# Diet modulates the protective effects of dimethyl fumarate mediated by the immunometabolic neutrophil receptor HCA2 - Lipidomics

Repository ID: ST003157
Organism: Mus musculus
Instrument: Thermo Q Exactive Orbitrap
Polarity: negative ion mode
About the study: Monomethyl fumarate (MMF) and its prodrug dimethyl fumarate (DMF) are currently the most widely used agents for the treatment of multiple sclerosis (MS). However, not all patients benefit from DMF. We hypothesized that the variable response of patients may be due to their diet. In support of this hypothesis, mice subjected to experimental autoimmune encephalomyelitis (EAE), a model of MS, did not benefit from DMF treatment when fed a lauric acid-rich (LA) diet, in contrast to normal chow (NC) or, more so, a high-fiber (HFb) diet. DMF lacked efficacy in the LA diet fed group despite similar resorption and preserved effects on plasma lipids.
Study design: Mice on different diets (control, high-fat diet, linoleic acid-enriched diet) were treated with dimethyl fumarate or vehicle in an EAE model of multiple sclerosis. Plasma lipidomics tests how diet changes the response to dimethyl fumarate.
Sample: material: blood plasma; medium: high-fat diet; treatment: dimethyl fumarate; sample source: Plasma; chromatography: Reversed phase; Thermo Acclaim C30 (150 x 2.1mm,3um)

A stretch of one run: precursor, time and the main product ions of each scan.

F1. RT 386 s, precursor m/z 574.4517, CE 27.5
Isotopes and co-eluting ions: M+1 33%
VERY STRONG, 70-100% | 574.4516
WEAK, 0-10% | 91.9719 91.9773 101.9629

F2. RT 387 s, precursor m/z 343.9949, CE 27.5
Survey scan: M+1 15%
VERY STRONG, 70-100% | 256.0152 300.0050
STRONG, 30-70% | 91.9740 343.9950
MEDIUM, 10-30% | 68.0888 80.8768 91.9794 158.9643 163.9031 182.9577 212.7665 227.9851 245.9948 342.0009

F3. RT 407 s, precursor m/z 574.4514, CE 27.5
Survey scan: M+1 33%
VERY STRONG, 70-100% | 574.4515
WEAK, 0-10% | 91.9721 91.9781 112.8650 139.9734

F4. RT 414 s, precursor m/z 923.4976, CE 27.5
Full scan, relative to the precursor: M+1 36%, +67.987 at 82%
VERY STRONG, 70-100% | 112.9871
STRONG, 30-70% | 91.9776
MEDIUM, 10-30% | 91.9713 799.9092
WEAK, 0-10% | 102.0619 115.0188 386.0131 497.1667

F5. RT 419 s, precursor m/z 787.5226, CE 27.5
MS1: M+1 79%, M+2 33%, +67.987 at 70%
VERY STRONG, 70-100% | 112.9871
MEDIUM, 10-30% | 91.9728 91.9790
WEAK, 0-10% | 168.0440 210.2306 403.1740 473.2256 596.5585 655.2691 674.7850

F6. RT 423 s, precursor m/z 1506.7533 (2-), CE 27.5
VERY STRONG, 70-100% | 1370.7750
MEDIUM, 10-30% | 306.0850 328.0676 1063.6973
WEAK, 0-10% | 217.3404 331.6174 388.3391 480.9011 738.1799 785.9141

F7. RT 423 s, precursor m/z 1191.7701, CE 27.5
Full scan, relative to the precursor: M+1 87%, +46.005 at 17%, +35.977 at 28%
VERY STRONG, 70-100% | 91.9731 221.1552 533.2751 969.6036
STRONG, 30-70% | 205.1592 277.1811 389.2331 607.4013 697.4333 751.4450 915.5961
MEDIUM, 10-30% | 88.9605 195.1922 247.8256 260.0997 315.1101 692.3765 988.5280 1084.1552

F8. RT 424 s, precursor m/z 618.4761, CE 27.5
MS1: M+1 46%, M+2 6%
VERY STRONG, 70-100% | 618.4777
WEAK, 0-10% | 91.9733 203.2448 325.2315 327.1426 364.2517 495.6790 528.4659

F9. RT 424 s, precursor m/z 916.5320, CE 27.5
VERY STRONG, 70-100% | 112.9869 277.1809
STRONG, 30-70% | 91.9727 389.2321 390.2372 608.4063 698.4390
MEDIUM, 10-30% | 91.9789 121.0461 205.1606 278.1849 472.2763 479.2688 480.2697 607.4036 656.4241 697.4345
WEAK, 0-10% | 96.0063

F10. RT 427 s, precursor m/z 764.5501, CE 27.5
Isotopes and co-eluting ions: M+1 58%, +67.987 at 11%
VERY STRONG, 70-100% | 764.5496
STRONG, 30-70% | 303.2317
MEDIUM, 10-30% | 91.9739 277.2175 279.2338
WEAK, 0-10% | 84.1108 118.9053 240.8084 278.9727 351.0876 393.2711 510.1588 605.5162 612.0287 621.4305 757.2758

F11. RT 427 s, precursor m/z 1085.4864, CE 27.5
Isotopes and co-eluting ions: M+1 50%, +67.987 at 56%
VERY STRONG, 70-100% | 112.9870
STRONG, 30-70% | 91.9753
MEDIUM, 10-30% | 180.9748 248.9599 647.9260 694.9959
WEAK, 0-10% | 77.0885 80.0861 99.1245 381.7629 389.0443 459.5211 582.7551 774.8953

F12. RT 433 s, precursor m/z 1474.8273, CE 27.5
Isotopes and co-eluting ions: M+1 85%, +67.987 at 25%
VERY STRONG, 70-100% | 136.0867 386.1566 405.1505 768.5493 1022.6671 1147.0159

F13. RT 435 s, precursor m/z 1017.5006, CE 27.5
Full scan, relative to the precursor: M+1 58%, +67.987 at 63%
VERY STRONG, 70-100% | 112.9872
MEDIUM, 10-30% | 91.9730 127.8922 180.9752 195.0863 248.9625 906.9308
WEAK, 0-10% | 85.0123 118.8581

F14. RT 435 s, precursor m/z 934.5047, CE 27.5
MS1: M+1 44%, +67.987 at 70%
VERY STRONG, 70-100% | 112.9872
MEDIUM, 10-30% | 91.9770 97.9335 148.0235 222.1946 248.1466 388.3631 683.3886

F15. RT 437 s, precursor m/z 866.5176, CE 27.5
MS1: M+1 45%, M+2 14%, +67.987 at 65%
VERY STRONG, 70-100% | 91.9757 112.9871
MEDIUM, 10-30% | 111.1261 343.8303 390.4318

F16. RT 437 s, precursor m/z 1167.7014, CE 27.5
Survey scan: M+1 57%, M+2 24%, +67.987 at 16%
VERY STRONG, 70-100% | 91.9752 306.0837
STRONG, 30-70% | 1167.7115
MEDIUM, 10-30% | 87.0093 96.9155 218.0448 312.0526 503.9862

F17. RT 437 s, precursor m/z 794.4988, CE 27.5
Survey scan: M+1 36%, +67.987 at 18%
VERY STRONG, 70-100% | 91.9773 303.2335
STRONG, 30-70% | 253.2183
MEDIUM, 10-30% | 61.9458 83.0436 87.8811 106.9825 223.2720 331.7251 685.0028

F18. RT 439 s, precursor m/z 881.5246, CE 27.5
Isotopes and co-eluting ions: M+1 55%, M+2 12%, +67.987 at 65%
VERY STRONG, 70-100% | 112.9868
MEDIUM, 10-30% | 75.0281 91.9725 91.9786 104.0626 176.1662 202.8284 241.1102 347.1769 361.7251 470.9414 526.3284 555.6348 802.0032

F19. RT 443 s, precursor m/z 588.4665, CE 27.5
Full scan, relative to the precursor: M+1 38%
VERY STRONG, 70-100% | 588.4673
WEAK, 0-10% | 65.3881 91.9750 170.8725

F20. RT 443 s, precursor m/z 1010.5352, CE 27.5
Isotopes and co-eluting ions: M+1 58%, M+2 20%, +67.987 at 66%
VERY STRONG, 70-100% | 112.9872
MEDIUM, 10-30% | 91.9760
WEAK, 0-10% | 82.9904 317.8602 657.7938 844.1486

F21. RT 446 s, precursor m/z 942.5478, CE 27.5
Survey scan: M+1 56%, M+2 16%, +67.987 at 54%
VERY STRONG, 70-100% | 112.9872
MEDIUM, 10-30% | 91.9754
WEAK, 0-10% | 71.9353 95.0226 101.9024 127.9479 224.1225 244.9284 248.0267 303.2343 318.3861 398.1233 633.7438

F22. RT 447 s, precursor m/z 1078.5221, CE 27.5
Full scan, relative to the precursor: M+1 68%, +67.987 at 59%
VERY STRONG, 70-100% | 112.9871
MEDIUM, 10-30% | 91.9737
WEAK, 0-10% | 137.9512 180.9740 181.9793 257.2043 462.0540 521.6878 549.2590 550.2399 750.1898 998.1159

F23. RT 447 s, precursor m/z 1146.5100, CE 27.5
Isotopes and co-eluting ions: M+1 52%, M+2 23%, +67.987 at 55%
VERY STRONG, 70-100% | 91.9750 112.9872
MEDIUM, 10-30% | 115.1294 180.9743 343.0718 356.9623 386.3739 740.0321

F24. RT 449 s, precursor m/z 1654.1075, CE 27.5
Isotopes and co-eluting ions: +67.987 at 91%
VERY STRONG, 70-100% | 303.2325
STRONG, 30-70% | 204.6616 210.8004 257.6820 297.4037 982.7311 1457.3810
MEDIUM, 10-30% | 121.4653 123.9753 125.0926 134.1908 140.8566 192.5531

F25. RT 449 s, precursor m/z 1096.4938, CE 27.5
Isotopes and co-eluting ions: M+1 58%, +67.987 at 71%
VERY STRONG, 70-100% | 112.9872
STRONG, 30-70% | 91.9776
MEDIUM, 10-30% | 181.8126 233.2578 248.9617 258.7900 328.3444 639.0955 745.8092
WEAK, 0-10% | 80.9253 92.0897 98.9712 167.2005

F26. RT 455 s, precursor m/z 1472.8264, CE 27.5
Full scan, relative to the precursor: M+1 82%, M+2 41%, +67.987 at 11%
VERY STRONG, 70-100% | 306.0838 1472.8401
STRONG, 30-70% | 158.0474
MEDIUM, 10-30% | 107.9582 113.0266 116.0370 119.0365 193.2106 255.8949 262.0946 305.2533 367.4278 543.9578 596.4243 685.5732 962.6567 1096.2673 1160.2109

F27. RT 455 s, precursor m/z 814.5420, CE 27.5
VERY STRONG, 70-100% | 279.2329 303.2332
STRONG, 30-70% | 91.9769 253.2178
MEDIUM, 10-30% | 200.2131 283.2427 327.2352 403.6678 712.0716
WEAK, 0-10% | 58.9650 196.8314

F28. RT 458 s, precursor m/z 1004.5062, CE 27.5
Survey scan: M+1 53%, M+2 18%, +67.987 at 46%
VERY STRONG, 70-100% | 112.9872
MEDIUM, 10-30% | 180.9745 947.0383
WEAK, 0-10% | 89.9972 91.9721 91.9770

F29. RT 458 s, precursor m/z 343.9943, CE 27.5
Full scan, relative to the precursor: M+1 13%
VERY STRONG, 70-100% | 300.0049 343.9948
STRONG, 30-70% | 91.9765 110.1488 128.0356 197.1100 256.0151

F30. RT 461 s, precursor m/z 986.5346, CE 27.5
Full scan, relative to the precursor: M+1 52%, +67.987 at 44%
VERY STRONG, 70-100% | 112.9871
WEAK, 0-10% | 91.9733 134.8399 389.3217 625.9211

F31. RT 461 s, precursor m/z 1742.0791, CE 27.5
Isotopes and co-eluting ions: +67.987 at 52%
VERY STRONG, 70-100% | 399.0505 471.6849 1152.9467 1287.4208
STRONG, 30-70% | 135.3072 137.5453 167.2269 169.0005 190.0792 191.2276 203.4541 204.9195 206.3152 259.8450

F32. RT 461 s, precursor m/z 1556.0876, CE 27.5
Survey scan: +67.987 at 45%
VERY STRONG, 70-100% | 279.2332
STRONG, 30-70% | 253.2179 740.5262
MEDIUM, 10-30% | 477.0277 478.2952 495.1665 842.2946 931.7759 1001.6873 1414.7693 1453.6541
WEAK, 0-10% | 127.6038 133.4733 141.5915 149.2424 151.7841 152.3220 259.5117

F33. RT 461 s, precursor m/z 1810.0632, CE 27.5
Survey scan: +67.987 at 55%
VERY STRONG, 70-100% | 251.1196 533.0094 549.1398 571.5618 1367.4004
STRONG, 30-70% | 135.0091

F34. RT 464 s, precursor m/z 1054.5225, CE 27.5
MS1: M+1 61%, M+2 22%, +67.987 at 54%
VERY STRONG, 70-100% | 112.9873
MEDIUM, 10-30% | 91.9753
WEAK, 0-10% | 157.8354 576.8295 608.7547 774.5800 821.7805 867.6343

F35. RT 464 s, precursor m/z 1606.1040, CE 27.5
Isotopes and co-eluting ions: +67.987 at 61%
VERY STRONG, 70-100% | 279.2335
STRONG, 30-70% | 303.2328
MEDIUM, 10-30% | 253.2182 280.2366 304.2375 740.5228 790.5415 791.5450
WEAK, 0-10% | 164.2938 168.0448 192.7487 257.4667 271.5391 274.3065 314.3313 345.4722 572.4789 741.5260

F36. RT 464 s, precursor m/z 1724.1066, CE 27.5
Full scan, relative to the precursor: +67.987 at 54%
VERY STRONG, 70-100% | 303.2319 456.2894 468.0293 527.3035 607.0802 723.2631 750.7477 1137.8751
STRONG, 30-70% | 125.0774 126.5761 142.5696 144.1557 147.0314 193.9847

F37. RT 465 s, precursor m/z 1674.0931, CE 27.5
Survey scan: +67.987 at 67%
VERY STRONG, 70-100% | 279.2310 348.2527 855.5415 1370.8353
STRONG, 30-70% | 118.7058 140.7160 216.0638 218.8518 223.7514

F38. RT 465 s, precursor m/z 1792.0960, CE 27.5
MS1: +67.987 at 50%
VERY STRONG, 70-100% | 478.1430 606.6255 908.1044
STRONG, 30-70% | 155.3497 231.3401 242.6730

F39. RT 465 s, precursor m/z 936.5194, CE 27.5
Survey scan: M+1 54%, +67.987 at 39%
VERY STRONG, 70-100% | 112.9872
STRONG, 30-70% | 91.9760
WEAK, 0-10% | 302.1469 326.0727 415.4822

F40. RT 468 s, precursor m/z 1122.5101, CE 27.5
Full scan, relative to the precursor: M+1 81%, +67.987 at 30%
VERY STRONG, 70-100% | 112.9869
STRONG, 30-70% | 91.9775
MEDIUM, 10-30% | 180.9729 267.1542 475.7044 521.7188 782.6833
WEAK, 0-10% | 180.9541 278.3091

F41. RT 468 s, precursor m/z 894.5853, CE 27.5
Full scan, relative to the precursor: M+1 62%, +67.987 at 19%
VERY STRONG, 70-100% | 89.0249
STRONG, 30-70% | 91.9728 91.9790
MEDIUM, 10-30% | 634.3608

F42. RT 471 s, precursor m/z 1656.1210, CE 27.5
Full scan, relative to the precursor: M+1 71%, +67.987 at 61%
VERY STRONG, 70-100% | 303.2330
STRONG, 30-70% | 174.7552 211.5108 214.3961 230.7719 279.2331 317.4564 551.2858 790.5363 823.5814 1647.5015
MEDIUM, 10-30% | 146.0123 163.7144 182.2953

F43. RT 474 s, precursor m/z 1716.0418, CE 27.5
VERY STRONG, 70-100% | 255.2334 857.5192 858.5264
STRONG, 30-70% | 241.0128 303.2338 415.0167 558.4004 1419.9110
MEDIUM, 10-30% | 149.1560 159.6061 190.5792 191.8913 220.3275 223.7837 303.2672

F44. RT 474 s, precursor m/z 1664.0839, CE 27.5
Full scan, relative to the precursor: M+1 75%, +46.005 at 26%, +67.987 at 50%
VERY STRONG, 70-100% | 857.5192 858.5179
STRONG, 30-70% | 241.0121 255.2329 303.2332 306.0655 431.3950 658.0991 801.2671

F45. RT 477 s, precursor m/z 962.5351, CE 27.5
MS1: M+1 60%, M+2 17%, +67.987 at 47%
VERY STRONG, 70-100% | 112.9873
MEDIUM, 10-30% | 91.9722 91.9787
WEAK, 0-10% | 175.1166 260.0446 279.2337 352.6508 404.8395 515.1054 589.5471 594.2587 618.2079

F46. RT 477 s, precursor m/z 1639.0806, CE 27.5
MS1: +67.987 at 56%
VERY STRONG, 70-100% | 857.5212 858.5187
STRONG, 30-70% | 255.2330 303.2323
MEDIUM, 10-30% | 152.9964 241.0125 304.2340 308.5085 481.5241 503.0251 509.6374 553.2806 641.1637 699.1491
WEAK, 0-10% | 119.6691 120.5687 173.4473 191.2048

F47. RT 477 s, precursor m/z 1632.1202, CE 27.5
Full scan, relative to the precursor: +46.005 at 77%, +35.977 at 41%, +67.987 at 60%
VERY STRONG, 70-100% | 279.2327
STRONG, 30-70% | 280.2357 303.2327
MEDIUM, 10-30% | 150.6794 171.3800 243.1156 480.1038 538.5291 766.5450 1286.0247
WEAK, 0-10% | 129.5828 131.4866 136.2042

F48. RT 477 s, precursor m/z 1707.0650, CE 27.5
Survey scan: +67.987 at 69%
VERY STRONG, 70-100% | 857.5181
MEDIUM, 10-30% | 241.0132 255.2343 303.2328 463.7575 508.6966 747.7100 883.5282 1241.0409
WEAK, 0-10% | 128.4349 163.4235

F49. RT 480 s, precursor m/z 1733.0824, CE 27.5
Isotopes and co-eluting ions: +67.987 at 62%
VERY STRONG, 70-100% | 883.5311
STRONG, 30-70% | 241.0124 303.2338 884.5396
MEDIUM, 10-30% | 281.2491 422.9906 1441.3167
WEAK, 0-10% | 123.1018 159.4259 169.1445 238.0308

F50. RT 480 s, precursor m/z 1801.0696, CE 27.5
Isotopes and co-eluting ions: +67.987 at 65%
VERY STRONG, 70-100% | 883.5288
STRONG, 30-70% | 884.5412
MEDIUM, 10-30% | 149.7623 241.0114 303.2335 417.2447 443.2936 469.0431
WEAK, 0-10% | 142.7787 142.9730

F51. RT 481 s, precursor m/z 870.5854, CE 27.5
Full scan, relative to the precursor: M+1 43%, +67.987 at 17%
VERY STRONG, 70-100% | 89.0250
STRONG, 30-70% | 91.9733
MEDIUM, 10-30% | 71.0399 227.7659 275.0494 279.2332 297.3493 357.9106 371.2169 381.7412 399.8337 517.3937 527.2586 540.9066 547.7608 564.4512

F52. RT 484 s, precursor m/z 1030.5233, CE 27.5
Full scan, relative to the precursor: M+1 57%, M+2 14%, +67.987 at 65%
VERY STRONG, 70-100% | 112.9872
MEDIUM, 10-30% | 91.9733 180.9728
WEAK, 0-10% | 80.0920 81.9138 82.1138 85.8691 372.1169 430.0525 551.0689 797.0461

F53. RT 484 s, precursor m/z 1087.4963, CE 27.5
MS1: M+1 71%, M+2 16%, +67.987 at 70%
VERY STRONG, 70-100% | 883.5336
STRONG, 30-70% | 91.9774
MEDIUM, 10-30% | 159.1492 176.1477 190.1383 241.0126 281.2492 288.0146 303.2336 330.9802 393.8776 417.2428

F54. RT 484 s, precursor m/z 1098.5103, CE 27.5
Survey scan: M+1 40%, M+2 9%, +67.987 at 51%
VERY STRONG, 70-100% | 112.9870
STRONG, 30-70% | 91.9734
MEDIUM, 10-30% | 180.9741 248.9611 700.3661 1007.2584
WEAK, 0-10% | 81.8823 138.8951 149.0022 230.1478 587.5970

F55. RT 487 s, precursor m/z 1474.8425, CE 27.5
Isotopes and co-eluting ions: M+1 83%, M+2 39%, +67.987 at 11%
VERY STRONG, 70-100% | 306.0833 1474.8389
MEDIUM, 10-30% | 158.0469 964.6805 1167.7523
WEAK, 0-10% | 113.0263 116.0370 119.0370 143.0360 154.0518 158.0362 161.0466 179.0572 186.0420 202.0731 218.0681 262.0941 306.1170 359.2962 640.5721 718.6906 802.6161

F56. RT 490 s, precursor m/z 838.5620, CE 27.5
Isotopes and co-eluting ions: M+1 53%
VERY STRONG, 70-100% | 303.2333
STRONG, 30-70% | 267.2335
MEDIUM, 10-30% | 259.2430
WEAK, 0-10% | 91.9775 168.0440 180.0525 224.0725 312.8572 486.7952 492.3108 634.6926 716.2747 734.4087

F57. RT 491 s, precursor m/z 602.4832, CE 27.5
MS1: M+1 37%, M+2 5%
VERY STRONG, 70-100% | 602.4821
MEDIUM, 10-30% | 91.9738 91.9789
WEAK, 0-10% | 60.0290 101.1112 127.9194 148.0933 311.0805 342.2124 352.7211 380.2855 537.9234

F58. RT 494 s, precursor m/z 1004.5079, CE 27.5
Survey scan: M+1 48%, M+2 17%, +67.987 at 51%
VERY STRONG, 70-100% | 112.9871
MEDIUM, 10-30% | 91.9743
WEAK, 0-10% | 257.1682 309.6736 382.9598 993.7426

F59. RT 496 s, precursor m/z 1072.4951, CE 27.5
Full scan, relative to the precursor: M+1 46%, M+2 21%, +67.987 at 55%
VERY STRONG, 70-100% | 112.9872
STRONG, 30-70% | 91.9741
MEDIUM, 10-30% | 105.1231 180.9741 248.9606 757.3154
WEAK, 0-10% | 80.8740 253.1987 400.4881 617.5727

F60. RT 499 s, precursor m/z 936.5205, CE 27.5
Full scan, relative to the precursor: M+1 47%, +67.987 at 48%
VERY STRONG, 70-100% | 112.9871
MEDIUM, 10-30% | 91.9725 91.9785 898.5016
WEAK, 0-10% | 144.1167 150.8480 184.1727 188.1445 270.0066 743.3722

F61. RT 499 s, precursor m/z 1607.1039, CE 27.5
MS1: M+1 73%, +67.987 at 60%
VERY STRONG, 70-100% | 255.2330 277.2180
STRONG, 30-70% | 327.2342
MEDIUM, 10-30% | 126.0714 126.8808 136.3806 138.7004 141.1665 152.9182 158.5460 186.1574 256.2359 278.2198 294.8617 486.1874

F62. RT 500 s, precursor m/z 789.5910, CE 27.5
VERY STRONG, 70-100% | 279.2329 280.2363
STRONG, 30-70% | 168.0440 241.2178
MEDIUM, 10-30% | 78.9595 91.9732 242.2217 789.5907
WEAK, 0-10% | 91.9790 153.8948 167.1326 189.9418 265.2165 409.6717 466.2934 485.4168 636.0663 729.5301

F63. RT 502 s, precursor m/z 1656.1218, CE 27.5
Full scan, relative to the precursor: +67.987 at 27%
VERY STRONG, 70-100% | 255.2334 327.2332
STRONG, 30-70% | 283.2434 328.2366 790.5377 791.5421
MEDIUM, 10-30% | 256.2369 284.2467 480.3058
WEAK, 0-10% | 168.0439 224.0706 224.6752 229.1966 255.2063 326.7270 445.5230 462.2985 481.3108 686.5424 789.5781 1107.3015 1638.5004
